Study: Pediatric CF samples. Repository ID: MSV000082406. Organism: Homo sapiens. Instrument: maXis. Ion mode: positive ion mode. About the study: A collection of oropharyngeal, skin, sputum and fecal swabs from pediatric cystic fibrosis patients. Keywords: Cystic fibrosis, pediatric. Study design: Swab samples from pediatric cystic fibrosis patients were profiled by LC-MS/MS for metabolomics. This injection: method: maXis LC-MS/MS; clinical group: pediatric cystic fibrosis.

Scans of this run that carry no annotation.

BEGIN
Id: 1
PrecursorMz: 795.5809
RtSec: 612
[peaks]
175.1304	50
203.1278	28
309.2832	37
312.3150	36
483.3457	27
622.4223	29
792.6818	51
793.5870	43
793.6367	57
795.5787	100
END

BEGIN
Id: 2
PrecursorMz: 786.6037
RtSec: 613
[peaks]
184.0739	100
260.2366	12
278.2454	9
309.2772	38
337.1043	16
365.1323	15
471.3404	37
783.5465	15
784.6125	12
786.6094	15
END

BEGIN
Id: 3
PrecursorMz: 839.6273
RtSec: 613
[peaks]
115.0738	21
117.0921	51
157.1203	37
175.1343	66
186.1210	22
233.1738	54
291.2166	43
407.2973	26
837.4616	100
837.6523	19
END

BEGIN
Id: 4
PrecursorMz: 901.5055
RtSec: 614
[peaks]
283.2608	6
284.2609	8
421.0700	4
589.2561	4
897.7401	6
898.6669	4
898.7507	4
899.6505	8
899.7296	5
901.5085	100
END

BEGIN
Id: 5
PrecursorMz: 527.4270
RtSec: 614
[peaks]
142.9377	5
145.1037	4
165.1249	7
177.1078	4
239.1198	4
271.1275	4
275.1512	6
422.3051	4
525.4016	5
527.4277	100
END

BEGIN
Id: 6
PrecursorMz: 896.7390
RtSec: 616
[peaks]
133.0866	8
283.2618	100
284.2638	22
315.2933	8
389.2528	7
563.1857	7
579.4683	7
893.5198	7
893.6236	7
896.7280	26
END

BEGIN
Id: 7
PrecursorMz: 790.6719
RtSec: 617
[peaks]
184.0733	22
260.2389	5
283.2678	5
309.2775	100
310.2789	22
311.2903	14
365.1360	6
591.4457	6
787.5499	10
790.6691	7
END

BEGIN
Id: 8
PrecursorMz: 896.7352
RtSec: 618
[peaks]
100.1226	6
195.1398	7
207.2016	6
226.9502	9
283.2624	100
284.2622	28
805.4569	7
893.5362	6
893.6297	11
896.7372	23
END

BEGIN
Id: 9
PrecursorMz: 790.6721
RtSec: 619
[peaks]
184.0720	24
185.0765	5
309.2764	100
310.2821	20
311.2944	16
312.2913	9
337.1110	5
353.3027	5
592.4536	5
787.5729	9
END

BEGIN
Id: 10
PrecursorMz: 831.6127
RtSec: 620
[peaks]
117.0894	42
175.1270	38
233.1761	41
309.2800	81
337.1002	28
447.2898	33
517.3832	100
829.5498	45
829.6212	49
831.6129	36
END

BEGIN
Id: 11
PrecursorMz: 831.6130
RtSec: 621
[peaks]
117.0897	44
157.1221	36
175.1323	70
309.2793	69
337.1029	56
367.2644	27
517.3868	100
827.6187	38
829.5725	32
829.6370	68
END

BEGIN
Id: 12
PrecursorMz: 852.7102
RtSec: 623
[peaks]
117.0884	5
149.1329	5
193.1597	7
283.2600	100
310.2790	5
327.2957	6
849.6962	10
850.5938	11
850.6918	8
852.7087	21
END

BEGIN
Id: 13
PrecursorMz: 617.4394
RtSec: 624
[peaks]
131.0896	5
134.0970	5
311.2949	15
333.1642	11
334.1653	7
335.1856	7
335.2144	6
615.4215	8
615.5786	7
617.4402	100
END

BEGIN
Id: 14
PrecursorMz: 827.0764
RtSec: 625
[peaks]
157.1227	70
175.1323	70
233.1730	95
291.2230	50
365.1345	48
509.3974	58
591.3671	56
824.5679	87
824.6894	100
827.0770	78
END

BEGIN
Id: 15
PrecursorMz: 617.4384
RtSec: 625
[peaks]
123.0415	11
179.0679	11
195.0958	11
311.2935	32
333.1693	35
334.1728	7
335.2252	15
359.2153	8
615.4072	13
617.4404	100
END

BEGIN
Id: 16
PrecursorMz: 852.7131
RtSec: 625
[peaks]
107.0648	5
133.0851	11
184.0744	4
226.9567	7
283.2610	100
284.2707	15
849.5018	5
849.6655	12
850.7021	11
852.7079	39
END

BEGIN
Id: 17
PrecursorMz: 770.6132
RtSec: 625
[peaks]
147.1161	11
175.1315	17
184.0704	23
199.1647	12
260.2337	7
283.2632	10
293.2066	16
767.5529	19
768.5812	14
770.6162	100
END

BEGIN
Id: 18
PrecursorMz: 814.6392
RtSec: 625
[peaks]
117.0922	10
184.0677	11
199.1686	18
323.2560	8
335.0675	8
467.3796	8
501.3850	9
810.6165	8
811.6551	8
814.6439	100
END

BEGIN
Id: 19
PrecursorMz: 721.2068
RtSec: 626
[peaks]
157.1216	39
175.1341	58
233.1731	56
283.2621	100
284.2653	26
291.2144	28
447.2910	34
505.3303	45
563.3723	34
719.4906	27
END

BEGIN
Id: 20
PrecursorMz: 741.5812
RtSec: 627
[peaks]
149.1295	12
184.0708	11
257.2163	10
288.2308	9
309.2734	11
395.3710	20
738.5816	11
739.4861	20
739.5609	35
741.5762	100
END

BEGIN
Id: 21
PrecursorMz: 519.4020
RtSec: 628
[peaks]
93.0668	7
105.0714	12
123.1167	9
139.1110	9
159.1174	11
233.1140	29
235.1311	100
251.1236	10
517.3825	14
519.3965	33
END

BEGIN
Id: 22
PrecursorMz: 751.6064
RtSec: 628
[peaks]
127.0703	6
203.1798	6
309.2748	6
311.2916	27
465.3372	6
748.5179	9
748.5887	6
749.5429	13
749.6062	7
751.6024	100
END

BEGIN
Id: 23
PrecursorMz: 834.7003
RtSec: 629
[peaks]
109.0984	4
115.0733	6
133.0836	6
175.1539	3
177.1113	4
283.2583	4
309.2765	100
310.2770	30
311.2952	7
834.7011	15
END

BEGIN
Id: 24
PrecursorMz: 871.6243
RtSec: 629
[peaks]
117.0879	27
157.1202	33
175.1335	44
233.1763	39
273.1842	31
291.2121	25
302.2075	29
505.3337	24
869.6353	36
871.6245	100
END

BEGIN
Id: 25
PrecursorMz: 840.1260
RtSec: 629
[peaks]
157.1173	43
175.1317	100
233.1719	63
447.2919	55
563.3724	49
679.4654	40
836.7189	78
837.6199	60
837.6915	55
840.1337	46
END

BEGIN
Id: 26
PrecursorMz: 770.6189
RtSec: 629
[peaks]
117.0902	11
184.0699	15
191.1081	11
199.1660	25
284.2672	11
291.1934	10
767.5419	12
767.6116	10
768.6126	26
770.6172	100
END

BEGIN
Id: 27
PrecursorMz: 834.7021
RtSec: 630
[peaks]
117.0911	3
133.0873	2
183.2080	2
309.2773	100
310.2778	14
311.2829	3
353.3041	4
831.5737	3
832.6817	3
834.6983	13
END

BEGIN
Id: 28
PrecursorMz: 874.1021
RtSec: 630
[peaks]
157.1212	24
233.1734	20
244.1642	25
389.2486	21
447.2906	28
563.3735	20
621.4187	19
871.1151	22
871.6303	55
874.1025	100
END

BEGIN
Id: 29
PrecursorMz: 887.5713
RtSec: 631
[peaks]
337.0990	5
370.2634	6
425.0828	7
883.5753	5
883.6703	21
884.6783	23
885.5704	7
885.6301	6
885.6801	10
887.5714	100
END

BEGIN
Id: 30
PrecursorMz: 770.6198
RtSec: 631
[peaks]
175.1420	6
199.1637	7
233.1948	6
284.2654	11
341.2972	6
627.5271	9
725.4850	6
767.5786	14
768.5824	11
770.6132	100
END

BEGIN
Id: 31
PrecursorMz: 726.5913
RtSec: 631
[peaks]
175.1340	26
199.1690	36
389.2500	28
438.2888	40
467.3072	37
496.3289	35
505.3270	33
563.3740	37
679.4564	36
726.5955	100
END

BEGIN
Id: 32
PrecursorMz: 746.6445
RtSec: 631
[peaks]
133.0855	7
184.0742	9
283.1723	8
309.2776	100
310.2809	11
311.2898	39
678.5968	9
743.5114	7
743.5792	6
744.4988	7
END

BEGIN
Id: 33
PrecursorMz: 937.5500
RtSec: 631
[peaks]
307.2623	2
395.0209	3
396.0302	2
413.0320	5
414.0350	2
469.1142	2
526.1606	4
767.4149	2
935.5330	35
937.5495	100
END

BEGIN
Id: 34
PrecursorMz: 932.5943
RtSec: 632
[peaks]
393.0096	38
395.0211	84
411.0188	31
413.0343	100
414.0344	22
467.0771	32
469.0953	84
525.1603	60
526.1647	29
655.2992	31
END

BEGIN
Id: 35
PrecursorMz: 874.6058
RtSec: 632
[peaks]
117.0915	31
175.1329	45
186.1244	37
215.1442	33
505.3344	35
563.3789	35
871.1213	69
871.6331	69
872.1294	35
874.6074	100
END

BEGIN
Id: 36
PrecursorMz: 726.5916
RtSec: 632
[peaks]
175.1334	23
186.1250	18
389.2634	18
409.2726	19
447.2944	22
467.8000	23
563.3696	16
679.4689	18
724.5932	21
726.5943	100
END

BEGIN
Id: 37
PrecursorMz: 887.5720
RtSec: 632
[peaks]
175.1456	9
370.2712	10
603.4604	7
823.6237	8
883.6680	23
884.6359	9
884.6939	22
885.6179	11
885.7014	11
887.5709	100
END

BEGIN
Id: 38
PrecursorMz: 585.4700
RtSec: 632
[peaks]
282.2700	7
301.1713	8
313.1951	9
395.3568	6
505.3347	10
555.3695	6
563.3729	10
583.4535	10
583.4950	9
585.4693	100
END

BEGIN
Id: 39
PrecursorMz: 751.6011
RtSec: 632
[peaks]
184.0735	12
227.2008	79
228.2017	9
309.2756	10
311.2957	32
389.3022	10
748.4958	9
749.4979	10
749.5882	8
751.6003	100
END

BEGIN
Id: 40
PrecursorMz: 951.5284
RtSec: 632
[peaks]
407.2511	8
645.4737	9
737.4958	9
887.5599	10
947.6595	8
948.7250	12
949.5400	35
949.6803	11
949.7316	10
951.5289	100
END

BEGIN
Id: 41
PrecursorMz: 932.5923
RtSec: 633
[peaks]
395.0230	100
396.0274	25
413.0327	100
467.0820	16
469.0967	80
470.0991	21
525.1603	77
581.2212	30
655.2897	18
711.3516	18
END

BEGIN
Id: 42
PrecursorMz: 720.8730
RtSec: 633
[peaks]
117.0907	31
175.1320	49
215.1457	14
233.1720	27
283.2620	100
291.2175	16
389.2497	15
447.2901	18
505.3351	22
679.4615	14
END

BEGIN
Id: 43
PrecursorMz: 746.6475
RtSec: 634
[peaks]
184.0758	8
309.2787	100
310.2819	24
311.2925	45
353.3062	6
605.5377	6
678.5939	5
725.8317	6
743.5490	9
744.5851	5
END

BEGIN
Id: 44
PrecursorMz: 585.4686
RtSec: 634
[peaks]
301.1748	19
303.1872	16
317.1728	56
331.2016	15
389.2435	15
447.2869	14
505.3308	24
563.3797	12
583.4418	26
585.4698	100
END

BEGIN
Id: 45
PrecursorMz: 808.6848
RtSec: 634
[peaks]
151.1080	3
177.1129	2
184.0697	4
208.1405	3
283.2618	100
284.2642	21
337.1053	3
625.5135	2
805.6488	3
808.6759	12
END

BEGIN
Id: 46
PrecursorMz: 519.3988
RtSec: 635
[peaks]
95.0851	4
109.0646	4
131.0848	4
209.1077	4
233.1155	14
235.1297	100
236.1363	20
516.3732	4
517.3797	6
519.4002	43
END

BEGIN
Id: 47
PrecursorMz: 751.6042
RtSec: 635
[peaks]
79.0573	7
177.1138	11
195.1167	13
227.2001	31
309.2779	14
311.2945	26
312.2922	16
749.5345	17
749.6039	13
751.6029	100
END

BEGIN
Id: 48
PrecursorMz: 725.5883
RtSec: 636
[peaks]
117.0917	29
175.1325	25
186.1214	12
233.1761	14
389.2465	12
447.2944	13
505.3332	14
563.3632	11
621.4156	13
725.5880	100
END

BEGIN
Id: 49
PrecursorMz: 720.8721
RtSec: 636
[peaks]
115.0761	12
117.0898	30
157.1219	17
175.1318	38
233.1734	38
283.2609	100
284.2645	19
447.2983	13
563.3732	13
679.4616	15
END

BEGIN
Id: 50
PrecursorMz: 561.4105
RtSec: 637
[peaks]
85.0477	4
216.1781	4
255.2246	4
303.1869	4
310.3182	4
339.2457	5
558.4340	5
559.4296	7
559.5153	48
561.4094	100
END

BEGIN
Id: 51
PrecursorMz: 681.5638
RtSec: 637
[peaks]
155.1073	7
199.1688	19
337.1006	45
338.1053	7
365.1352	100
366.1388	25
369.2452	7
399.2088	13
679.5464	12
681.5670	82
END

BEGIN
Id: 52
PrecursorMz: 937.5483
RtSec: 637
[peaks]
307.2611	2
395.0218	4
396.0275	2
413.0351	5
469.0921	3
581.2083	2
935.5320	7
935.6490	2
935.6952	2
937.5474	100
END

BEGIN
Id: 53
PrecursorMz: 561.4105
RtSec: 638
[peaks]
218.1265	4
241.1600	4
255.2297	6
275.1236	4
325.2012	5
337.0974	5
517.3089	4
559.3967	10
559.5148	42
561.4101	100
END

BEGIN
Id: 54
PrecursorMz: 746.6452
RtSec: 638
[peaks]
184.0726	7
309.2760	100
310.2827	27
311.2945	21
678.5952	6
726.1594	5
743.5103	6
743.5518	7
743.5769	7
744.5887	5
END

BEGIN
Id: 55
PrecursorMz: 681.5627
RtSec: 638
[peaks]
199.1684	27
200.1747	7
337.1053	62
338.1070	10
365.1349	76
366.1399	21
401.2304	10
679.4725	7
679.5331	13
681.5604	100
END

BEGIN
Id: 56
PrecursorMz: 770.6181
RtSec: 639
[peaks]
184.0742	8
199.1675	8
219.1252	5
283.2564	7
284.2687	6
293.2143	7
513.3897	13
767.5833	7
768.5488	6
770.6166	100
END

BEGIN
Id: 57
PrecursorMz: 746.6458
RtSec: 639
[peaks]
167.1113	7
184.0726	15
227.1578	5
309.2773	100
310.2787	30
311.2889	31
743.5538	12
743.5988	6
744.5674	11
746.6462	10
END

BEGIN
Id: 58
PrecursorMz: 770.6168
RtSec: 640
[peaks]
133.0840	13
184.0748	8
265.1584	4
283.2605	6
293.1370	5
513.3924	7
557.4166	7
767.5826	10
768.5779	5
770.6153	100
END

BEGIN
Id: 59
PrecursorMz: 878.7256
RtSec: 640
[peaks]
309.2778	100
310.2790	28
353.2999	7
874.1020	36
874.6031	84
875.1091	75
875.5975	51
876.1089	18
876.6445	7
878.7266	40
END

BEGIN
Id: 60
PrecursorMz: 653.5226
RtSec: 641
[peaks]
139.0767	5
167.1092	6
267.1635	6
282.2766	6
300.2837	5
337.1033	100
338.1028	37
401.2258	11
651.5187	10
653.5261	33
END

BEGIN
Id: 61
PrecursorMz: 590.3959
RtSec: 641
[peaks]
175.1339	27
307.1861	49
313.1995	27
389.2588	36
447.2870	30
563.3727	28
587.5486	53
588.4247	26
588.5490	31
590.3992	100
END

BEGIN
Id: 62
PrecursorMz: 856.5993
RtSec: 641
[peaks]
117.0894	38
159.1409	37
175.1293	40
283.2653	55
284.7043	30
291.2201	33
853.7014	46
854.1212	30
854.6345	100
856.5921	93
END

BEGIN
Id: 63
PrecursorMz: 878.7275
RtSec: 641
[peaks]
133.0867	9
233.1732	13
309.2769	100
310.2814	15
874.1048	10
874.6085	73
875.1020	41
875.6108	24
876.1085	12
878.7301	21
END

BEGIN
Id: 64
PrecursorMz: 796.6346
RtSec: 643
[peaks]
184.0712	15
309.2765	12
311.2858	28
447.2837	8
793.5717	9
793.6888	10
794.4931	8
794.5527	9
794.9860	11
796.6384	100
END

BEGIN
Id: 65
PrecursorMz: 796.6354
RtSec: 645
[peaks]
109.0995	8
217.1941	9
309.2813	9
310.2784	9
311.2958	12
793.5325	8
793.5777	8
793.9962	6
795.0012	15
796.6271	100
END

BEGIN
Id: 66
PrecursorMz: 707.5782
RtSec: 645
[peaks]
137.1332	9
181.0816	7
311.2946	29
312.2970	10
365.1335	87
366.1385	10
413.2887	7
704.4859	11
705.5206	23
707.5802	100
END

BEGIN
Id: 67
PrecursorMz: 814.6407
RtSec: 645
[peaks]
261.2225	24
337.1007	46
499.3370	61
500.3413	34
634.5825	69
652.5910	31
811.5691	22
811.6179	42
812.6205	47
814.6475	100
END

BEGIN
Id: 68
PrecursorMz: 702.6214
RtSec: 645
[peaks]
149.0988	10
309.2769	100
310.2819	12
311.3002	21
365.1366	14
387.2460	18
417.2277	12
591.3907	10
699.5366	9
700.4743	11
END

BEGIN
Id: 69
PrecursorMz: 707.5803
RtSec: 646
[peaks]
177.1149	8
309.2788	16
311.2949	22
312.2959	13
365.1310	74
366.1380	20
704.4935	7
705.5141	15
705.5541	12
707.5801	100
END

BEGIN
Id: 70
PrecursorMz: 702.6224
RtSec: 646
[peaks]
309.2767	100
310.2785	16
311.2932	26
312.2988	9
365.1359	10
387.2455	13
403.2417	8
417.2296	13
699.4894	9
700.5499	15
END

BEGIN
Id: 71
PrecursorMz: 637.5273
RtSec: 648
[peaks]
123.1155	55
199.1734	49
325.1951	41
337.1070	79
383.2226	28
499.3698	29
557.4308	28
611.3011	28
635.5020	100
635.5674	41
END

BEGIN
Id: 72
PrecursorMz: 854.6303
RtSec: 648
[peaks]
157.1203	14
283.2632	18
307.2586	17
309.2761	13
850.6887	18
851.6014	16
851.6880	16
852.6244	13
852.7075	45
854.6375	100
END

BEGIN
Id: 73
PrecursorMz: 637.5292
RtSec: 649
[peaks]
133.0878	29
199.1672	62
255.2680	24
325.1964	50
337.1064	43
387.2655	23
621.5278	20
634.4673	20
635.4487	23
635.5213	100
END

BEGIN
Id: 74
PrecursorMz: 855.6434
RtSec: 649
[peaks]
221.1505	12
226.9510	12
283.2622	44
284.2682	22
307.2572	19
309.2776	17
337.2364	18
853.6249	27
853.6802	12
855.6403	100
END

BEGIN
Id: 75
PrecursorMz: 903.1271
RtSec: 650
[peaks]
157.1212	47
175.1341	24
233.1741	33
679.4557	29
899.6815	31
900.1390	44
900.6436	96
901.1524	41
901.6237	52
903.1286	100
END

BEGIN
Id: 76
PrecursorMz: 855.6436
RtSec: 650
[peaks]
133.0871	14
283.2603	54
284.2660	19
307.2607	17
310.2761	12
851.6716	13
853.5729	12
853.6140	26
853.7117	22
855.6441	100
END

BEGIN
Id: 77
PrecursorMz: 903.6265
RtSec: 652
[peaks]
117.0914	35
215.1440	39
679.4581	37
737.5029	33
900.1452	57
900.6404	72
901.1458	61
901.6312	51
902.1206	31
903.6277	100
END

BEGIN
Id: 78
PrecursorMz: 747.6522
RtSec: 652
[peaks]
184.0729	4
263.2538	6
309.2771	100
310.2776	21
311.2917	11
312.3000	4
465.3281	4
744.5005	3
745.5206	5
745.5629	4
END

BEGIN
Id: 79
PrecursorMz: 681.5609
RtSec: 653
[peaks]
242.2218	2
283.2651	4
284.2639	9
337.1029	21
365.1342	62
366.1376	11
367.1434	3
399.2157	2
679.5408	10
681.5613	100
END

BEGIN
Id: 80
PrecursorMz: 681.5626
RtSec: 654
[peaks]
283.2636	7
284.2632	8
337.1043	19
338.1081	5
365.1335	46
366.1367	12
367.1358	4
401.2346	4
679.5496	8
681.5615	100
END

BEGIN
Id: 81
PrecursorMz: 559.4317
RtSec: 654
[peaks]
261.1427	8
275.1605	100
276.1647	20
301.1794	3
303.1885	3
319.1959	3
411.3619	3
557.4299	4
559.4348	12
END

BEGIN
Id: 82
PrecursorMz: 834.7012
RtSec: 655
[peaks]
133.0878	5
291.2682	6
293.2066	5
309.2770	100
310.2817	15
353.3086	6
764.5580	31
765.5673	16
832.6531	5
834.7070	29
END

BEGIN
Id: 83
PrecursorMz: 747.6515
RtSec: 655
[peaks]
183.2129	4
184.0705	4
262.2520	3
271.2630	3
309.2773	100
310.2820	20
311.2889	13
312.2940	3
744.5692	3
745.5270	4
END

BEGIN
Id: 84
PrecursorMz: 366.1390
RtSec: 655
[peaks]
105.0339	74
243.0992	63
283.1549	100
366.1360	89
END

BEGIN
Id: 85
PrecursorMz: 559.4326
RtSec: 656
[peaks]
107.0864	5
227.1819	4
262.1521	5
275.1613	100
276.1671	16
303.1890	5
411.3594	5
557.4175	3
557.4963	3
559.4409	19
END

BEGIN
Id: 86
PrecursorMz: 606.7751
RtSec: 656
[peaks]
115.0735	51
117.0916	73
175.1345	84
186.1237	72
233.1722	90
319.1885	74
389.2517	69
447.2945	100
563.3735	51
603.4557	65
END

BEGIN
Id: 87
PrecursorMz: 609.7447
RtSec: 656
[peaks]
313.1989	22
389.2483	35
409.2705	50
445.2749	22
447.2907	45
505.3281	31
563.3747	26
607.4806	35
607.5175	21
609.7419	100
END

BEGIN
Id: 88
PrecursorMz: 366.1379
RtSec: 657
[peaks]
239.1389	100
243.1091	72
324.1765	98
336.2434	83
END

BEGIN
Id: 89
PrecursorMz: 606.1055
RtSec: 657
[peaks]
175.1301	54
313.1960	31
318.1682	32
319.1822	100
389.2488	44
447.2926	68
505.3305	46
563.3755	48
603.4544	76
604.4583	54
END

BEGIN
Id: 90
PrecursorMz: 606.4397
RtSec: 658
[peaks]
117.0891	52
175.1325	69
233.1754	70
319.1869	96
389.2577	72
447.2903	77
505.3272	59
563.3792	43
603.4597	100
604.4606	95
END

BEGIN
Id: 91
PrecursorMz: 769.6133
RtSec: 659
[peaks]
283.2615	22
284.2637	10
487.3055	6
765.5800	24
765.6445	6
766.4838	4
766.5652	14
766.6453	10
767.5955	63
769.6123	100
END

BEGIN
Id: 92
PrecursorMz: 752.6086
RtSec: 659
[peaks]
227.2004	13
310.2835	6
311.2859	5
312.3091	6
465.3303	9
749.5613	5
750.5505	5
750.5975	8
750.6707	5
752.6102	100
END

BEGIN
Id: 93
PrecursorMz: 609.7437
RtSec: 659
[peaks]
313.1944	31
329.2031	25
389.2501	52
447.2935	74
448.2930	31
505.3352	47
563.3758	57
607.4644	60
607.5236	47
609.7429	100
END

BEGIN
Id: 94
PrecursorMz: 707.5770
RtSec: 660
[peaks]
184.0684	3
310.2786	4
311.2938	16
312.2967	11
365.1360	31
366.1384	8
704.5045	3
705.5265	4
705.5750	3
707.5798	100
END

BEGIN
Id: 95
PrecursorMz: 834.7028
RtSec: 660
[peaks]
309.2785	100
310.2827	13
311.2861	8
354.3190	4
547.4068	5
764.5608	33
765.5661	17
766.5610	4
831.6616	5
834.6965	23
END

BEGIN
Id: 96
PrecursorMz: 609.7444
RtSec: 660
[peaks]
157.1189	28
329.2068	30
371.2385	28
389.2498	36
447.2931	59
505.3329	75
563.3686	34
607.4702	34
607.5208	27
609.7460	100
END

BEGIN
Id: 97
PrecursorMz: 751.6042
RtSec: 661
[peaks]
227.2000	13
309.2761	13
310.2817	9
311.2895	7
465.3343	3
747.5768	3
748.5660	3
749.5088	3
749.6063	4
751.6061	100
END

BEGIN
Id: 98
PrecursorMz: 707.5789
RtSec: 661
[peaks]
227.2002	6
309.2751	3
310.2776	4
311.2925	19
312.2979	6
365.1345	42
366.1389	5
704.5105	7
705.4999	4
707.5792	100
END

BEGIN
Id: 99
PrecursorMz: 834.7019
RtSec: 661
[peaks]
309.2774	100
309.3233	5
310.2804	22
764.5627	43
765.5660	18
766.5680	5
831.6227	4
831.6807	5
832.6870	7
834.7098	14
END

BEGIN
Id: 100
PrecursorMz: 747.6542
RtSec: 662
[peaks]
184.0744	2
262.2551	3
263.2560	3
309.2775	100
310.2815	29
311.2928	10
312.3002	2
744.1741	2
745.5309	6
END
